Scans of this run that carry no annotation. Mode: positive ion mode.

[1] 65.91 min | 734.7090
184.214=1.000 | 519.540=0.428 | 573.799=0.318 | 658.958=0.385 | 676.839=0.730 | 699.027=0.196 | 699.910=0.267 | 715.968=0.486 | 716.953=0.969 | 717.957=0.919

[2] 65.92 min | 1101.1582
499.512=0.102 | 514.582=0.069 | 525.396=0.530 | 527.579=0.147 | 540.496=1.000 | 541.540=0.129 | 577.777=0.104 | 1051.588=0.148 | 1052.533=0.447 | 1083.309=0.301

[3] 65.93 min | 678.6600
620.875=0.182 | 642.902=0.040 | 659.966=0.103 | 660.934=1.000 | 661.832=0.198

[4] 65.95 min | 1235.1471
524.765=0.206 | 575.693=0.304 | 605.450=0.197 | 632.691=0.254 | 648.747=0.320 | 711.038=0.305 | 712.029=0.299 | 995.105=0.261 | 1203.378=0.211 | 1217.334=1.000

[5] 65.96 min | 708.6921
493.600=0.211 | 537.853=0.113 | 621.898=0.105 | 650.830=0.351 | 651.750=0.352 | 652.725=0.527 | 653.718=0.132 | 689.920=0.196 | 690.915=1.000 | 691.833=0.398

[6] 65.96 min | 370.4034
195.125=0.752 | 227.259=0.368 | 230.272=0.306 | 235.178=0.325 | 258.308=0.454 | 315.257=0.971 | 328.343=0.353 | 329.262=1.000 | 335.417=0.436 | 338.753=0.415

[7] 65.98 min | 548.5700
238.288=0.061 | 293.331=0.083 | 420.687=0.048 | 529.739=0.161 | 530.737=1.000 | 531.777=0.073

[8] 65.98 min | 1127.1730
525.569=0.270 | 526.585=0.052 | 540.620=1.000 | 541.602=0.061 | 600.969=0.052 | 601.817=0.060 | 602.957=0.064 | 603.949=0.052 | 1109.191=0.134 | 1112.333=0.050

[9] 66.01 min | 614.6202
247.294=0.261 | 265.183=1.000 | 369.424=0.052 | 496.850=0.068 | 497.779=0.064 | 595.810=0.167 | 596.768=0.395 | 597.797=0.154

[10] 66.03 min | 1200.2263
596.651=0.189 | 597.731=0.277 | 613.865=0.239 | 615.689=0.153 | 624.048=0.106 | 638.645=0.155 | 639.778=1.000 | 677.029=0.401 | 1140.440=0.097 | 1182.553=0.277

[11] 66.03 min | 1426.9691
256.958=0.074 | 274.968=1.000 | 275.973=0.110 | 276.973=0.268 | 548.469=0.066 | 575.499=0.167 | 576.505=0.372 | 577.508=0.399 | 578.514=0.240 | 1297.538=0.135

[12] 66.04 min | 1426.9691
576.709=0.249 | 577.763=0.272 | 578.736=0.161 | 823.770=0.128 | 824.765=0.128 | 849.659=0.174 | 850.715=0.696 | 851.744=1.000 | 852.740=0.662 | 853.762=0.240

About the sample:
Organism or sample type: Homo sapiens
Mass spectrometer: LTQ Orbitrap Velos
Treatment: mock infection
Material: primary human airway epithelial cells
Method: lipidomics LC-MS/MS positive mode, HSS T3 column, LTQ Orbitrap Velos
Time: 12 h
Data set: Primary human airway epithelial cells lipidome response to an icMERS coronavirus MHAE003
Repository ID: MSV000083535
